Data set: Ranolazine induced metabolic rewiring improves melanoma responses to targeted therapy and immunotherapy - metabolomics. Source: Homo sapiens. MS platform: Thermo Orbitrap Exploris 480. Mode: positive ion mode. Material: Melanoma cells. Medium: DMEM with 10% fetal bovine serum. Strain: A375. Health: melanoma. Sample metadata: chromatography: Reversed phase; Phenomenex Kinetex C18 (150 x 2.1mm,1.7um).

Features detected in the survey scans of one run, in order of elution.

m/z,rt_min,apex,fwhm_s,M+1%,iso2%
227.411,1.02,6.8e4,3,-,-
298.246,1.02,4.1e4,14,-,-
227.128,1.02,3.8e4,51,-,-
577.967,1.03,4.9e4,32,-,-
101.060,1.03,7.6e4,57,-,-
88.023,1.03,5.2e4,5,-,-
332.288,1.03,9.5e4,58,-,-
406.241,1.04,4.1e4,64,-,-
111.521,1.04,3.9e4,3,-,-
99.014,1.05,1.0e5,5,-,-
159.102,1.05,3.9e4,22,-,-
153.998,1.06,6.0e4,14,-,-
250.153,1.06,4.9e4,2,-,-
90.008,1.07,1.0e5,3,-,-
110.522,1.07,6.6e4,19,-,-
123.040,1.07,4.5e4,22,-,-
299.258,1.07,1.2e5,78,-,-
271.092,1.07,3.9e4,3,-,-
85.065,1.08,5.3e4,34,-,-
94.045,1.08,2.6e5,63,-,-
189.123,1.08,5.5e4,8,-,-
161.092,1.08,4.0e4,54,-,-
99.512,1.09,5.0e5,19,-,-
203.139,1.09,8.6e4,6,-,-
549.972,1.09,4.7e4,47,-,-
116.524,1.10,4.2e4,21,-,-
157.084,1.10,4.0e4,8,-,-
162.058,1.11,9.8e4,12,-,-
104.071,1.12,7.5e4,75,-,-
99.014,1.13,1.1e5,3,-,-
88.023,1.13,5.0e4,6,-,-
110.522,1.13,6.7e4,1,-,-
102.034,1.14,6.7e5,65,-,-
83.536,1.14,1.1e5,41,-,-
145.035,1.15,1.2e5,50,-,-
72.044,1.15,4.4e4,60,-,-
313.274,1.15,1.7e5,68,-,-
253.118,1.15,6.4e4,8,-,-
90.008,1.16,1.2e5,5,-,-
102.536,1.16,5.4e4,19,-,-
194.115,1.17,3.1e5,8,-,-
90.008,1.17,1.0e5,1,-,-
110.542,1.18,1.6e5,51,-,-
99.014,1.18,1.0e5,1,-,-
148.977,1.18,6.3e4,43,-,-
154.967,1.19,7.1e4,51,-,-
301.474,1.19,9.7e4,46,-,-
99.014,1.20,1.2e5,4,-,-
88.023,1.20,4.4e4,3,-,-
120.089,1.21,8.6e4,54,-,-
171.102,1.21,5.7e4,21,-,-
204.087,1.21,5.5e4,58,-,-
403.219,1.21,5.1e4,37,-,-
321.987,1.21,4.3e4,12,-,-
90.008,1.22,1.0e5,1,-,-
227.201,1.23,6.6e4,71,-,-
111.521,1.23,4.1e4,5,-,-
110.522,1.23,6.7e4,8,-,-
171.102,1.23,5.8e4,19,-,-
75.055,1.24,8.5e4,62,-,-
88.023,1.25,5.5e4,2,-,-
129.066,1.25,8.2e4,64,-,-
122.068,1.25,6.6e4,52,-,-
83.517,1.25,4.3e4,44,-,-
281.051,1.26,1.0e5,48,-,-
298.086,1.26,5.0e4,47,-,-
224.063,1.26,4.9e4,38,-,-
90.055,1.27,3.2e5,53,-,-
255.232,1.27,2.7e5,73,-,-
131.082,1.27,7.8e4,52,-,-
162.998,1.27,7.8e4,34,-,-
187.152,1.27,4.2e4,39,-,-
90.008,1.27,1.1e5,5,-,-
99.014,1.28,1.2e5,4,-,-
83.086,1.28,6.6e4,62,-,-
321.987,1.28,3.9e4,8,-,-
87.081,1.28,3.1e5,49,-,-
82.022,1.29,1.1e5,51,-,-
121.065,1.29,6.0e5,57,-,-
90.028,1.30,5.3e4,25,-,-
185.154,1.30,5.8e4,61,-,-
101.096,1.31,1.5e5,53,-,-
85.029,1.31,4.6e4,43,-,-
91.054,1.31,3.9e4,56,-,-
99.512,1.32,4.7e5,5,-,-
165.983,1.32,5.9e4,48,-,-
87.004,1.32,1.1e5,49,-,-
83.038,1.32,9.3e4,48,-,-
99.014,1.32,9.0e4,2,-,-
69.070,1.32,7.3e4,52,-,-
88.023,1.32,5.6e4,5,-,-
119.086,1.33,7.6e5,72,-,-
103.039,1.33,6.6e4,52,-,-
113.547,1.33,4.6e4,34,-,-
223.064,1.34,3.0e5,51,-,-
298.082,1.34,1.7e5,50,-,-
150.014,1.34,8.4e4,52,-,-
167.999,1.34,5.4e4,43,-,-
111.522,1.34,4.1e4,3,-,-
194.115,1.34,3.3e5,2,-,-
594.158,1.34,4.0e4,62,-,-
299.079,1.35,1.3e5,49,-,-
110.522,1.36,5.8e4,3,-,-
88.023,1.36,5.0e4,1,-,-
256.235,1.36,4.7e4,67,-,-
99.044,1.37,8.8e4,54,-,-
99.014,1.37,1.1e5,3,-,-
171.993,1.38,1.3e5,46,-,-
130.967,1.38,9.9e4,45,-,-
132.004,1.38,8.5e4,53,-,-
93.034,1.38,8.3e4,47,-,-
95.044,1.38,4.3e4,47,-,-
90.008,1.38,9.8e4,3,-,-
185.116,1.39,4.2e4,6,-,-
610.184,1.39,4.1e4,59,-,-
265.253,1.39,6.7e4,70,-,-
117.055,1.39,4.5e4,55,-,-
227.408,1.40,7.8e4,7,-,-
142.086,1.40,5.2e4,44,-,-
299.062,1.41,2.2e5,50,-,-
91.028,1.41,1.5e5,42,-,-
77.999,1.41,1.0e5,52,-,-
88.023,1.42,5.5e4,5,-,-
283.227,1.42,4.0e4,64,-,-
157.122,1.43,8.2e4,54,-,-
70.013,1.43,7.3e5,52,-,-
90.008,1.43,1.0e5,2,-,-
96.553,1.43,6.3e4,42,-,-
92.522,1.43,5.7e4,33,-,-
159.102,1.43,4.9e4,5,-,-
73.532,1.43,3.5e5,54,-,-
237.221,1.44,7.5e4,70,-,-
71.029,1.44,6.4e4,34,-,-
84.028,1.44,5.8e4,33,-,-
243.195,1.44,3.9e4,61,-,-
120.081,1.45,3.3e5,23,-,-
79.018,1.45,5.4e5,50,-,-
219.174,1.45,4.0e4,22,-,-
141.959,1.46,4.7e5,58,-,-
125.986,1.46,3.9e5,57,-,-
167.013,1.46,1.8e5,58,-,-
508.003,1.46,1.8e5,39,-,-
151.035,1.46,1.3e5,57,-,-
99.014,1.46,1.2e5,5,-,-
143.997,1.46,8.0e4,55,-,-
110.522,1.46,6.9e4,8,-,-
236.939,1.46,5.8e4,33,-,-
129.102,1.46,5.6e4,69,-,-
74.032,1.46,4.5e4,44,-,-
118.050,1.46,6.8e4,44,-,-
88.023,1.46,6.7e4,4,-,-
289.966,1.46,6.2e4,28,-,-
111.521,1.46,4.1e4,2,-,-
359.316,1.47,1.7e5,59,-,-
445.120,1.47,8.4e4,62,-,-
102.553,1.47,5.9e4,3,-,-
128.019,1.47,4.5e4,43,-,-
103.050,1.47,5.3e4,68,-,-
97.991,1.47,4.7e4,42,-,-
132.121,1.48,5.4e4,62,-,-
74.531,1.48,5.1e4,14,-,-
127.112,1.48,4.1e4,61,-,-
144.102,1.49,1.6e5,81,-,-
250.612,1.49,4.9e4,25,-,-
241.180,1.49,4.3e4,63,-,-
99.531,1.49,2.2e5,52,-,-
606.920,1.49,1.0e5,43,-,-
68.993,1.49,7.5e4,45,-,-
131.118,1.50,8.6e5,65,-,-
87.092,1.50,1.1e5,58,-,-
83.039,1.50,4.7e4,15,-,-
82.537,1.50,7.3e5,58,-,-
81.070,1.50,5.3e4,63,-,-
99.014,1.51,9.6e4,2,-,-
88.023,1.51,5.4e4,3,-,-
120.024,1.52,1.2e5,41,-,-
145.097,1.52,1.1e5,71,-,-
148.019,1.52,8.8e4,41,-,-
156.966,1.52,5.9e4,43,-,-
221.154,1.52,5.1e4,60,-,-
371.101,1.53,6.1e4,51,-,-
104.542,1.54,2.4e5,52,-,-
135.081,1.54,7.3e4,54,-,-
130.008,1.54,2.2e5,49,-,-
198.001,1.54,8.1e4,29,-,-
157.097,1.55,1.6e5,79,-,-
176.013,1.55,1.5e5,45,-,-
199.029,1.55,4.8e4,45,-,-
194.115,1.56,3.8e5,13,-,-
173.030,1.56,7.0e4,55,-,-
243.159,1.56,4.3e4,66,-,-
129.055,1.56,4.1e4,48,-,-
321.987,1.56,3.9e4,12,-,-
173.128,1.57,9.3e4,76,-,-
183.988,1.57,3.9e4,11,-,-
145.050,1.57,3.9e5,58,-,-
128.071,1.57,7.2e4,73,-,-
117.066,1.57,6.2e4,74,-,-
341.305,1.57,6.1e4,56,-,-
139.982,1.57,5.8e4,29,-,-
172.018,1.57,5.7e4,22,-,-
99.034,1.57,5.1e4,17,-,-
102.013,1.57,4.2e4,51,-,-
219.134,1.57,4.2e4,28,-,-
127.075,1.58,8.9e4,80,-,-
88.023,1.58,5.1e4,5,-,-
179.990,1.58,3.9e4,47,-,-
143.040,1.59,2.1e5,52,-,-
207.985,1.59,1.0e5,38,-,-
115.039,1.59,7.9e4,68,-,-
99.014,1.60,1.1e5,5,-,-
90.008,1.60,1.0e5,1,-,-
300.061,1.60,4.6e4,39,-,-
269.284,1.60,4.4e4,51,-,-
115.087,1.61,3.3e5,78,-,-
159.969,1.61,1.2e5,52,-,-
186.076,1.61,4.6e4,55,-,-
88.023,1.64,4.7e4,4,-,-
239.237,1.65,5.7e4,49,-,-
110.522,1.66,5.2e4,3,-,-
171.076,1.66,7.5e4,76,-,-
89.008,1.66,4.7e4,11,-,-
99.014,1.67,1.2e5,3,-,-
176.972,1.67,1.1e5,45,-,-
186.956,1.68,3.7e5,40,-,-
127.039,1.68,1.9e5,72,-,-
529.985,1.68,4.3e4,10,-,-
88.023,1.68,4.1e4,3,-,-
102.128,1.69,1.1e5,9,-,-
114.972,1.69,6.5e4,9,-,-
360.319,1.69,4.7e4,59,-,-
76.039,1.70,4.9e5,75,-,-
113.060,1.70,7.9e4,70,-,-
308.091,1.70,5.3e4,5,-,-
257.410,1.71,9.9e4,1,-,-
267.109,1.71,4.7e4,4,-,-
194.118,1.71,2.2e5,2,-,-
114.055,1.72,1.5e5,77,-,-
143.034,1.72,8.3e4,61,-,-
126.055,1.72,4.6e4,64,-,-
90.008,1.72,1.0e5,5,-,-
210.113,1.72,8.4e4,2,-,-
281.248,1.73,9.5e4,81,-,-
247.167,1.73,1.7e5,1,-,-
151.096,1.73,7.3e4,6,-,-
202.107,1.73,4.8e4,2,-,-
242.100,1.74,4.8e5,2,10,-
173.078,1.74,2.8e5,2,-,-
223.108,1.74,1.9e5,2,-,-
122.097,1.74,1.1e5,1,-,-
470.250,1.74,6.1e4,1,-,-
178.123,1.74,9.4e4,1,-,-
189.123,1.74,9.3e4,2,-,-
187.096,1.74,4.7e4,61,-,-
607.285,1.75,4.1e5,1,-,-
808.374,1.75,2.0e5,1,141,-
271.227,1.75,1.7e5,78,-,-
99.014,1.75,1.2e5,8,-,-
396.544,1.75,1.1e5,1,-,-
144.066,1.75,8.1e4,76,-,-
110.522,1.75,6.1e4,2,-,-
112.112,1.75,4.0e4,10,-,-
184.058,1.75,1.2e5,4,-,-
233.150,1.75,6.6e4,3,-,-
437.591,1.75,4.8e4,1,-,-
166.086,1.75,2.2e5,2,-,-
203.139,1.75,1.7e5,3,-,-
827.440,1.75,4.0e4,3,-,-
217.105,1.76,8.0e5,1,7,-
195.123,1.76,4.6e5,2,-,-
90.008,1.76,9.6e4,4,-,-
232.154,1.76,9.1e4,2,-,-
240.181,1.76,5.7e4,1,-,-
192.138,1.76,5.6e4,1,-,-
298.097,1.76,7.8e5,1,-,-
231.084,1.76,1.6e5,1,-,-
229.155,1.77,6.2e5,1,10,-
253.118,1.77,2.1e5,1,-,-
239.149,1.77,8.4e5,1,13,-
261.131,1.77,7.5e5,1,-,-
176.074,1.77,6.5e5,2,-,-
146.118,1.77,4.4e5,1,-,-
223.108,1.77,3.5e5,1,-,-
348.070,1.77,2.7e5,2,-,-
439.101,1.77,2.2e5,2,-,-
256.176,1.77,2.1e5,1,-,-
295.165,1.77,1.9e5,2,-,-
786.165,1.77,1.1e5,1,-,-
111.039,1.77,7.5e4,6,-,-
86.097,1.77,4.7e4,4,-,-
417.927,1.78,3.5e5,1,57,-
388.916,1.78,3.4e5,1,72,-
146.980,1.78,2.7e5,16,-,-
237.123,1.78,2.4e5,1,-,-
460.613,1.78,2.3e5,1,68,-
159.092,1.78,1.8e5,1,-,-
275.110,1.78,1.7e5,1,-,-
146.060,1.78,1.0e5,1,-,-
206.094,1.78,8.4e4,1,-,-
242.211,1.78,3.8e4,43,-,-
231.170,1.78,8.1e5,2,12,-
305.157,1.78,3.4e5,2,-,-
263.143,1.78,1.7e5,2,-,-
217.155,1.78,1.5e5,1,-,-
110.522,1.78,1.0e5,1,-,-
203.091,1.78,9.4e4,1,-,-
243.084,1.78,8.2e4,1,-,-
288.192,1.78,7.3e4,1,-,-
300.202,1.79,4.4e5,2,11,14
283.175,1.79,3.7e5,1,-,-
457.112,1.79,3.3e5,1,-,-
379.223,1.79,1.9e5,1,-,-
438.236,1.79,1.5e5,1,-,-
229.137,1.79,1.4e5,2,-,-
301.191,1.79,1.1e5,1,-,-
319.136,1.79,8.9e4,2,-,-
263.139,1.79,7.2e4,2,-,-
314.181,1.79,7.1e4,2,-,-
244.657,1.79,6.2e4,1,-,-
262.119,1.79,5.8e4,2,-,-
344.228,1.79,6.0e5,1,-,-
180.102,1.79,3.5e5,1,-,-
265.155,1.79,2.7e5,2,-,-
327.201,1.79,2.3e5,1,-,-
99.081,1.79,1.9e5,2,-,-
693.688,1.79,1.2e5,1,130,-
89.060,1.79,4.0e4,3,-,-
157.084,1.80,6.3e5,2,6,-
135.102,1.80,4.2e5,2,-,-
349.183,1.80,2.6e5,1,-,-
227.089,1.80,1.5e5,2,-,-
433.248,1.80,1.4e5,1,-,-
472.609,1.80,1.2e5,1,75,-
358.207,1.80,1.2e5,1,-,-
225.110,1.80,1.1e5,4,-,-
434.242,1.80,1.1e5,1,-,-
246.170,1.80,1.0e5,2,-,-
329.150,1.80,9.9e4,1,-,-
363.163,1.80,8.5e4,1,-,-
316.212,1.80,6.4e4,2,-,-
201.110,1.80,5.9e4,3,-,-
388.254,1.80,4.8e5,1,-,-
377.146,1.80,3.3e5,1,-,-
534.647,1.80,2.0e5,1,80,-
393.211,1.80,1.5e5,2,-,-
371.228,1.80,1.5e5,1,-,-
401.237,1.80,7.6e4,1,-,-
401.488,1.80,7.4e4,1,-,-
211.094,1.80,5.1e4,3,-,-
272.186,1.80,1.9e5,1,-,-
156.102,1.80,1.2e5,79,-,-
143.107,1.80,9.2e4,16,-,-
304.212,1.80,4.5e4,1,-,-
196.094,1.80,4.4e4,2,-,-
130.159,1.81,5.0e5,1,-,-
432.280,1.81,4.4e5,1,-,-
451.831,1.81,1.5e5,2,79,-
402.233,1.81,1.3e5,1,-,-
437.236,1.81,1.2e5,1,-,-
219.113,1.81,1.1e5,1,-,-
299.146,1.81,9.0e4,2,-,-
173.081,1.81,6.2e4,7,-,-
175.549,1.81,6.2e4,1,-,-
227.175,1.81,6.0e4,2,-,-
174.112,1.81,5.4e4,9,-,-
622.952,1.81,4.4e4,1,-,-
129.055,1.81,7.7e5,1,7,-
183.086,1.81,7.0e5,1,-,-
147.065,1.81,6.7e5,1,-,-
309.074,1.81,4.9e5,2,15,-
210.135,1.81,4.6e5,1,-,-
476.307,1.81,2.5e5,1,-,-
253.107,1.81,2.4e5,1,-,-
289.162,1.81,2.3e5,2,-,-
190.090,1.81,2.3e5,1,-,-
520.333,1.81,1.9e5,1,-,-
111.044,1.81,1.8e5,1,-,-
217.107,1.81,1.6e5,2,-,-
183.535,1.81,1.5e5,1,-,-
298.077,1.81,1.5e5,1,-,-
695.325,1.81,1.5e5,1,-,-
359.149,1.81,1.2e5,2,-,-
115.075,1.81,1.2e5,18,-,-
370.035,1.81,1.0e5,1,-,-
260.022,1.81,9.8e4,1,-,-
107.049,1.81,9.6e4,1,-,-
316.175,1.81,9.3e4,1,-,-
267.180,1.81,8.7e4,2,-,-
192.069,1.81,8.1e4,1,-,-
87.044,1.81,7.6e4,2,-,-
290.091,1.81,7.4e4,1,-,-
351.058,1.81,5.5e4,1,-,-
83.049,1.81,4.7e4,1,-,-
85.029,1.81,4.5e4,1,-,-
225.073,1.81,4.4e4,2,-,-
184.170,1.81,4.2e4,2,-,-
257.100,1.82,5.4e5,1,-,-
313.155,1.82,1.7e5,1,-,-
564.359,1.82,1.4e5,1,-,-
69.033,1.82,7.3e4,1,-,-
